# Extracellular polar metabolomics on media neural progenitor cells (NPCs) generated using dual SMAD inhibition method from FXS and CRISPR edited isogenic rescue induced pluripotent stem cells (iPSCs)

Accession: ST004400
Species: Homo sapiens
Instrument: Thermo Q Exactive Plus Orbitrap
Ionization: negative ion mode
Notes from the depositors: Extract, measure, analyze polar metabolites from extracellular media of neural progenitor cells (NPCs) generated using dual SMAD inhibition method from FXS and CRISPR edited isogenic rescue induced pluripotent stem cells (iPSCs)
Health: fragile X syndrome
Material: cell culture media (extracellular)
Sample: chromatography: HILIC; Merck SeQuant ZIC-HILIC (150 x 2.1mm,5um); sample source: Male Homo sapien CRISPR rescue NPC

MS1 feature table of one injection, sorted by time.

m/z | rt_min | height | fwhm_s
215.057 | 8.82 | 8.7e4 | 6
153.030 | 8.82 | 8.4e4 | 7
278.116 | 8.82 | 8.3e4 | 4
296.127 | 8.82 | 8.3e4 | 4
229.073 | 8.82 | 8.2e4 | 4
242.068 | 8.82 | 8.2e4 | 4
178.072 | 8.82 | 8.2e4 | 30
231.100 | 8.82 | 8.2e4 | 4
189.041 | 8.82 | 8.1e4 | 14
137.046 | 8.82 | 8.1e4 | 10
222.078 | 8.82 | 8.0e4 | 6
227.068 | 8.82 | 7.9e4 | 7
231.088 | 8.82 | 7.6e4 | 4
258.099 | 8.82 | 7.5e4 | 4
253.121 | 8.82 | 7.3e4 | 4
257.115 | 8.82 | 7.3e4 | 6
280.095 | 8.82 | 7.1e4 | 4
249.089 | 8.82 | 7.0e4 | 9
268.095 | 8.82 | 6.9e4 | 4
254.105 | 8.82 | 6.8e4 | 4
281.116 | 8.82 | 6.8e4 | 4
273.111 | 8.82 | 6.6e4 | 4
259.095 | 8.82 | 6.6e4 | 6
234.099 | 8.82 | 6.5e4 | 7
238.085 | 8.82 | 6.4e4 | 4
227.093 | 8.82 | 6.3e4 | 10
97.003 | 8.82 | 6.3e4 | 10
260.115 | 8.82 | 5.7e4 | 4
226.084 | 8.82 | 5.6e4 | 4
92.024 | 8.84 | 6.9e5 | 10
108.019 | 8.84 | 4.4e5 | 17
110.035 | 8.84 | 2.8e5 | 27
94.003 | 8.84 | 1.1e5 | 10
78.958 | 8.84 | 8.8e4 | 34
76.003 | 8.84 | 8.3e4 | 9
154.050 | 8.84 | 8.1e4 | 7
98.035 | 8.84 | 7.0e4 | 6
167.057 | 8.84 | 6.3e4 | 23
132.029 | 8.87 | 3.5e5 | 13
288.909 | 8.87 | 2.4e5 | 139
131.045 | 8.87 | 1.6e5 | 17
148.014 | 8.87 | 1.2e5 | 33
139.039 | 8.87 | 7.2e4 | 6
131.090 | 8.87 | 6.2e4 | 9
172.965 | 8.89 | 1.3e5 | 7
132.867 | 8.89 | 6.5e4 | 7
289.909 | 8.89 | 5.7e4 | 17
154.959 | 8.91 | 8.0e4 | 10
133.051 | 8.94 | 6.4e5 | 9
172.949 | 8.94 | 1.3e5 | 14
191.093 | 8.94 | 1.3e5 | 13
176.046 | 8.94 | 1.3e5 | 12
111.055 | 8.94 | 1.2e5 | 32
110.043 | 8.94 | 1.0e5 | 16
221.067 | 8.94 | 7.4e4 | 26
138.055 | 8.94 | 6.3e4 | 20
137.071 | 8.94 | 5.8e4 | 7
532.135 | 8.94 | 1.0e5 | 16
519.938 | 8.94 | 6.8e4 | 20
363.984 | 8.96 | 3.1e5 | 19
94.983 | 8.96 | 1.9e5 | 9
211.073 | 8.96 | 1.6e5 | 17
203.057 | 8.96 | 9.6e4 | 6
213.078 | 8.96 | 8.5e4 | 16
192.013 | 8.96 | 8.0e4 | 13
188.093 | 8.96 | 7.8e4 | 12
246.099 | 8.96 | 7.3e4 | 12
441.961 | 8.97 | 2.2e5 | 19
287.912 | 8.99 | 1.2e5 | 64
94.975 | 8.99 | 9.0e4 | 6
136.039 | 8.99 | 7.0e4 | 9
180.066 | 8.99 | 6.6e4 | 13
166.017 | 9.01 | 1.7e5 | 98
260.023 | 9.01 | 1.3e5 | 13
146.027 | 9.01 | 1.3e5 | 22
211.999 | 9.01 | 1.2e5 | 13
172.051 | 9.01 | 9.4e4 | 6
133.991 | 9.01 | 8.2e4 | 46
232.084 | 9.01 | 8.0e4 | 16
176.082 | 9.01 | 7.7e4 | 10
112.015 | 9.03 | 1.1e5 | 20
152.034 | 9.03 | 6.3e4 | 14
157.013 | 9.06 | 6.7e5 | 14
274.105 | 9.06 | 4.6e5 | 12
197.006 | 9.06 | 8.5e4 | 12
165.066 | 9.06 | 7.4e4 | 75
172.969 | 9.06 | 7.1e4 | 14
110.043 | 9.06 | 6.1e4 | 9
504.945 | 9.06 | 5.7e4 | 12
135.030 | 9.08 | 1.8e5 | 16
185.082 | 9.08 | 1.2e5 | 12
151.061 | 9.08 | 9.1e4 | 12
132.037 | 9.08 | 8.6e4 | 10
76.966 | 9.08 | 6.4e4 | 6
94.983 | 9.11 | 2.0e5 | 9
180.033 | 9.11 | 1.3e5 | 19
120.995 | 9.11 | 1.3e5 | 33
75.007 | 9.13 | 6.2e5 | 12
80.964 | 9.13 | 5.2e5 | 17
296.038 | 9.13 | 1.6e5 | 18
154.086 | 9.13 | 7.6e4 | 9
74.992 | 9.15 | 1.7e5 | 9
170.081 | 9.15 | 7.0e4 | 24
172.969 | 9.18 | 7.8e4 | 9
154.050 | 9.18 | 7.2e4 | 10
286.912 | 9.18 | 5.4e5 | 139
147.029 | 9.20 | 7.0e5 | 23
195.905 | 9.20 | 6.4e4 | 24
137.986 | 9.20 | 5.9e4 | 23
191.019 | 9.23 | 4.6e5 | 20
118.003 | 9.23 | 9.7e4 | 14
93.033 | 9.25 | 5.8e5 | 75
129.018 | 9.25 | 5.8e5 | 22
172.949 | 9.25 | 1.4e5 | 13
94.991 | 9.25 | 1.4e5 | 7
209.030 | 9.25 | 9.0e4 | 17
136.039 | 9.25 | 5.7e4 | 20
133.050 | 9.27 | 6.3e5 | 9
108.019 | 9.27 | 4.5e5 | 10
162.066 | 9.27 | 3.7e5 | 10
119.024 | 9.27 | 2.8e5 | 9
108.038 | 9.27 | 2.5e5 | 9
116.024 | 9.27 | 2.3e5 | 7
150.030 | 9.27 | 2.1e5 | 10
158.046 | 9.27 | 2.0e5 | 9
135.030 | 9.27 | 1.9e5 | 7
166.061 | 9.27 | 1.8e5 | 9
133.059 | 9.27 | 1.8e5 | 6
120.019 | 9.27 | 1.5e5 | 9
89.013 | 9.27 | 1.5e5 | 7
212.093 | 9.27 | 1.4e5 | 9
178.061 | 9.27 | 1.4e5 | 10
191.057 | 9.27 | 1.3e5 | 13
96.055 | 9.27 | 1.3e5 | 9
148.062 | 9.27 | 1.2e5 | 13
260.999 | 9.27 | 1.2e5 | 12
158.035 | 9.27 | 1.2e5 | 10
142.040 | 9.27 | 1.1e5 | 6
158.071 | 9.27 | 1.1e5 | 6
203.093 | 9.27 | 1.1e5 | 6
169.051 | 9.27 | 1.0e5 | 9
149.035 | 9.27 | 8.7e4 | 6
155.045 | 9.27 | 7.7e4 | 16
352.858 | 9.27 | 7.6e4 | 31
167.057 | 9.27 | 6.8e4 | 26
235.953 | 9.27 | 5.7e4 | 9
78.965 | 9.30 | 4.3e5 | 14
106.980 | 9.30 | 3.5e5 | 56
96.044 | 9.30 | 7.4e4 | 9
239.016 | 9.32 | 7.4e5 | 13
430.836 | 9.32 | 9.8e4 | 131
212.937 | 9.32 | 7.3e4 | 32
80.964 | 9.35 | 5.3e5 | 14
88.039 | 9.35 | 4.1e5 | 26
120.011 | 9.35 | 1.5e5 | 14
364.889 | 9.37 | 1.3e5 | 72
154.050 | 9.37 | 6.3e4 | 26
150.937 | 9.37 | 6.0e4 | 14
164.034 | 9.37 | 6.0e4 | 6
72.008 | 9.37 | 5.8e4 | 13
261.029 | 9.37 | 5.7e4 | 10
120.065 | 9.39 | 3.7e5 | 27
94.991 | 9.39 | 2.0e5 | 6
143.070 | 9.39 | 7.2e4 | 39
254.961 | 9.39 | 7.2e4 | 12
117.018 | 9.42 | 7.4e5 | 13
130.086 | 9.42 | 7.4e5 | 17
162.077 | 9.42 | 9.0e4 | 16
166.050 | 9.42 | 8.0e4 | 36
156.954 | 9.42 | 7.3e4 | 40
94.970 | 9.42 | 6.8e4 | 9
138.055 | 9.42 | 6.2e4 | 79
370.869 | 9.44 | 4.9e5 | 127
293.891 | 9.44 | 4.6e5 | 124
103.002 | 9.44 | 4.3e5 | 7
311.902 | 9.44 | 3.2e5 | 127
307.151 | 9.44 | 2.1e5 | 11
228.915 | 9.44 | 7.6e4 | 115
295.888 | 9.44 | 7.2e4 | 119
194.996 | 9.44 | 6.4e4 | 7
121.040 | 9.47 | 7.2e5 | 62
133.050 | 9.47 | 5.1e5 | 24
294.888 | 9.47 | 3.0e5 | 124
214.073 | 9.47 | 2.5e5 | 12
164.046 | 9.47 | 2.2e5 | 7
158.046 | 9.47 | 1.8e5 | 9
116.024 | 9.47 | 1.8e5 | 13
108.038 | 9.47 | 1.8e5 | 12
201.077 | 9.47 | 1.8e5 | 22
123.019 | 9.47 | 1.7e5 | 12
152.046 | 9.47 | 1.6e5 | 12
135.030 | 9.47 | 1.6e5 | 16
183.067 | 9.47 | 1.5e5 | 12
150.030 | 9.47 | 1.5e5 | 12
94.003 | 9.47 | 1.5e5 | 6
138.030 | 9.47 | 1.5e5 | 12
161.082 | 9.47 | 1.4e5 | 9
146.054 | 9.47 | 1.3e5 | 6
178.061 | 9.47 | 1.2e5 | 6
119.060 | 9.47 | 1.2e5 | 10
243.100 | 9.47 | 1.2e5 | 4
120.019 | 9.47 | 1.2e5 | 13
212.094 | 9.47 | 1.2e5 | 10
156.056 | 9.47 | 1.2e5 | 9
203.057 | 9.47 | 1.1e5 | 6
132.019 | 9.47 | 1.0e5 | 9
140.045 | 9.47 | 1.0e5 | 6
199.073 | 9.47 | 1.0e5 | 6
185.046 | 9.47 | 9.9e4 | 7
165.077 | 9.47 | 9.6e4 | 12
176.057 | 9.47 | 9.4e4 | 12
240.089 | 9.47 | 8.9e4 | 7
199.061 | 9.47 | 8.9e4 | 10
204.088 | 9.47 | 8.6e4 | 9
135.067 | 9.47 | 8.2e4 | 9
118.003 | 9.47 | 7.7e4 | 10
147.055 | 9.47 | 7.4e4 | 16
153.030 | 9.47 | 7.3e4 | 12
182.046 | 9.47 | 6.9e4 | 9
149.035 | 9.47 | 6.9e4 | 10
136.990 | 9.47 | 6.5e4 | 30
95.060 | 9.47 | 6.4e4 | 7
97.003 | 9.47 | 6.3e4 | 6
132.038 | 9.47 | 6.0e4 | 12
158.035 | 9.49 | 1.2e5 | 6
234.932 | 9.49 | 9.6e4 | 43
89.013 | 9.49 | 9.0e4 | 12
150.041 | 9.49 | 7.5e4 | 22
91.021 | 9.51 | 2.8e5 | 166
71.012 | 9.51 | 2.6e5 | 13
312.899 | 9.51 | 2.2e5 | 123
117.054 | 9.51 | 7.1e4 | 10
252.930 | 9.51 | 6.6e4 | 99
198.954 | 9.51 | 6.3e4 | 9
74.992 | 9.54 | 1.7e5 | 16
209.934 | 9.54 | 1.1e5 | 73
75.007 | 9.56 | 6.5e5 | 19
91.029 | 9.56 | 5.6e5 | 4
78.965 | 9.56 | 4.1e5 | 24
94.976 | 9.56 | 2.1e5 | 4
193.035 | 9.56 | 1.5e5 | 22
333.059 | 9.56 | 1.2e5 | 10
142.980 | 9.56 | 7.7e4 | 6
141.066 | 9.56 | 6.3e4 | 30
137.986 | 9.56 | 5.9e4 | 7
116.070 | 9.59 | 4.7e5 | 169
225.985 | 9.61 | 1.8e5 | 13
79.956 | 9.61 | 1.1e5 | 39
172.969 | 9.61 | 8.3e4 | 10
113.023 | 9.63 | 7.1e5 | 6
317.000 | 9.63 | 8.8e4 | 12
241.030 | 9.63 | 7.5e4 | 13
221.012 | 9.66 | 4.6e5 | 13
215.032 | 9.66 | 4.2e5 | 14
71.012 | 9.66 | 2.7e5 | 59
138.952 | 9.66 | 2.1e5 | 13
201.037 | 9.66 | 1.5e5 | 12
148.006 | 9.66 | 1.3e5 | 13
298.990 | 9.66 | 7.5e4 | 14
136.039 | 9.66 | 7.0e4 | 55
133.991 | 9.66 | 6.8e4 | 20
359.120 | 9.66 | 1.4e5 | 9
239.023 | 9.66 | 8.7e4 | 13
91.029 | 9.68 | 5.9e5 | 6
133.051 | 9.68 | 3.9e5 | 10
116.024 | 9.68 | 1.5e5 | 9
217.029 | 9.68 | 1.3e5 | 16
201.077 | 9.68 | 1.3e5 | 9
200.093 | 9.68 | 1.1e5 | 14
204.088 | 9.68 | 9.5e4 | 9
96.055 | 9.68 | 9.4e4 | 26
133.059 | 9.68 | 9.3e4 | 17
177.040 | 9.68 | 8.2e4 | 17
118.003 | 9.68 | 8.1e4 | 10
142.040 | 9.68 | 7.3e4 | 10
151.061 | 9.68 | 7.3e4 | 6
180.033 | 9.68 | 7.2e4 | 26
178.061 | 9.68 | 7.0e4 | 12
182.996 | 9.68 | 6.7e4 | 20
195.905 | 9.68 | 6.0e4 | 13
213.077 | 9.68 | 5.9e4 | 16
80.964 | 9.71 | 5.4e5 | 32
130.040 | 9.71 | 3.9e5 | 10
213.089 | 9.71 | 1.2e5 | 12
174.066 | 9.71 | 8.7e4 | 10
199.061 | 9.71 | 7.5e4 | 16
205.072 | 9.71 | 7.3e4 | 7
158.035 | 9.71 | 7.3e4 | 9
162.077 | 9.71 | 6.8e4 | 7
235.013 | 9.71 | 6.7e4 | 10
191.093 | 9.71 | 6.2e4 | 13
203.057 | 9.71 | 6.2e4 | 7
94.991 | 9.73 | 1.8e5 | 6
146.035 | 9.73 | 1.5e5 | 10
188.057 | 9.73 | 1.4e5 | 12
200.057 | 9.73 | 1.1e5 | 12
169.051 | 9.73 | 7.6e4 | 9
167.057 | 9.73 | 7.4e4 | 27
135.066 | 9.73 | 7.1e4 | 14
110.043 | 9.73 | 7.0e4 | 13
156.056 | 9.73 | 7.0e4 | 9
199.073 | 9.73 | 6.1e4 | 7
332.884 | 9.73 | 5.6e4 | 115
117.018 | 9.75 | 6.7e5 | 6
94.976 | 9.75 | 2.0e5 | 9
172.965 | 9.75 | 1.3e5 | 7
212.093 | 9.75 | 7.7e4 | 13
94.988 | 9.75 | 7.2e4 | 10
170.046 | 9.75 | 6.4e4 | 13
140.964 | 9.75 | 6.2e4 | 6
75.007 | 9.78 | 6.1e5 | 16
172.949 | 9.78 | 1.5e5 | 10
154.086 | 9.78 | 7.4e4 | 95
235.953 | 9.78 | 7.0e4 | 29
178.072 | 9.78 | 6.9e4 | 6
166.050 | 9.78 | 6.8e4 | 7
137.060 | 9.78 | 5.9e4 | 9
152.001 | 9.80 | 6.0e5 | 98
172.969 | 9.80 | 9.9e4 | 7
132.037 | 9.80 | 5.9e4 | 23
194.939 | 9.82 | 4.1e5 | 121
172.964 | 9.82 | 1.6e5 | 9
232.937 | 9.82 | 7.1e4 | 101
154.953 | 9.82 | 6.5e4 | 13
91.029 | 9.85 | 4.3e5 | 4
195.050 | 9.85 | 6.6e4 | 26
234.921 | 9.87 | 5.9e5 | 135
135.029 | 9.90 | 4.6e5 | 16
139.006 | 9.90 | 1.9e5 | 59
152.985 | 9.90 | 1.3e5 | 13
193.090 | 9.90 | 7.6e4 | 96
117.054 | 9.90 | 6.6e4 | 42
136.990 | 9.90 | 6.4e4 | 19
131.045 | 9.90 | 5.9e4 | 20
93.033 | 9.92 | 6.2e5 | 105
91.029 | 9.92 | 3.1e5 | 4
172.969 | 9.92 | 1.0e5 | 7
134.959 | 9.92 | 9.5e4 | 112
136.935 | 9.92 | 8.4e4 | 70
78.965 | 9.94 | 3.8e5 | 6
94.991 | 9.94 | 1.8e5 | 4
172.965 | 9.94 | 1.3e5 | 6
156.943 | 9.97 | 6.1e5 | 139
133.050 | 9.97 | 3.6e5 | 43
158.035 | 9.97 | 8.4e4 | 16
118.003 | 9.97 | 7.7e4 | 11
211.073 | 9.97 | 7.3e4 | 9
154.940 | 9.97 | 6.5e4 | 14
213.078 | 9.97 | 6.5e4 | 6
150.041 | 9.97 | 6.0e4 | 14
204.088 | 9.97 | 5.9e4 | 6
101.023 | 9.99 | 7.4e5 | 10
185.154 | 9.99 | 6.3e4 | 29
150.937 | 9.99 | 5.9e4 | 17
335.157 | 10.00 | 1.4e5 | 13
80.964 | 10.02 | 5.2e5 | 11
91.029 | 10.02 | 3.5e5 | 6
120.065 | 10.02 | 3.4e5 | 27
74.992 | 10.02 | 2.1e5 | 68
133.040 | 10.02 | 1.7e5 | 16
148.062 | 10.02 | 8.1e4 | 40
203.056 | 10.02 | 6.9e4 | 23
137.986 | 10.02 | 6.7e4 | 7
162.077 | 10.02 | 6.4e4 | 19
172.949 | 10.04 | 1.3e5 | 10
180.033 | 10.04 | 6.7e4 | 14
164.034 | 10.04 | 6.5e4 | 10
152.970 | 10.04 | 5.9e4 | 9
307.151 | 10.06 | 1.1e5 | 11
178.061 | 10.06 | 8.7e4 | 11
94.988 | 10.06 | 6.7e4 | 13
265.093 | 10.06 | 5.7e4 | 33
119.024 | 10.09 | 1.7e5 | 27
123.019 | 10.09 | 8.7e4 | 11
205.072 | 10.09 | 8.6e4 | 16
199.061 | 10.09 | 8.1e4 | 14
212.093 | 10.09 | 7.2e4 | 14
176.046 | 10.09 | 7.1e4 | 14
161.082 | 10.09 | 7.0e4 | 14
146.054 | 10.09 | 6.0e4 | 7
172.051 | 10.09 | 5.6e4 | 7
213.984 | 10.11 | 1.9e5 | 11
116.024 | 10.11 | 1.4e5 | 14
172.969 | 10.11 | 1.0e5 | 7
145.097 | 10.11 | 6.9e4 | 14
158.126 | 10.11 | 6.6e4 | 50
149.035 | 10.11 | 6.3e4 | 9
136.990 | 10.11 | 5.9e4 | 14
75.007 | 10.14 | 6.6e5 | 13
120.065 | 10.14 | 3.8e5 | 29
251.097 | 10.14 | 3.6e5 | 30
264.101 | 10.14 | 1.7e5 | 36
313.931 | 10.14 | 1.1e5 | 134
95.012 | 10.14 | 7.2e4 | 10
233.086 | 10.16 | 2.4e5 | 32
156.951 | 10.16 | 1.3e5 | 106
180.957 | 10.16 | 6.3e4 | 20
94.992 | 10.18 | 2.1e5 | 17
172.949 | 10.18 | 1.5e5 | 16
154.050 | 10.18 | 5.6e4 | 16
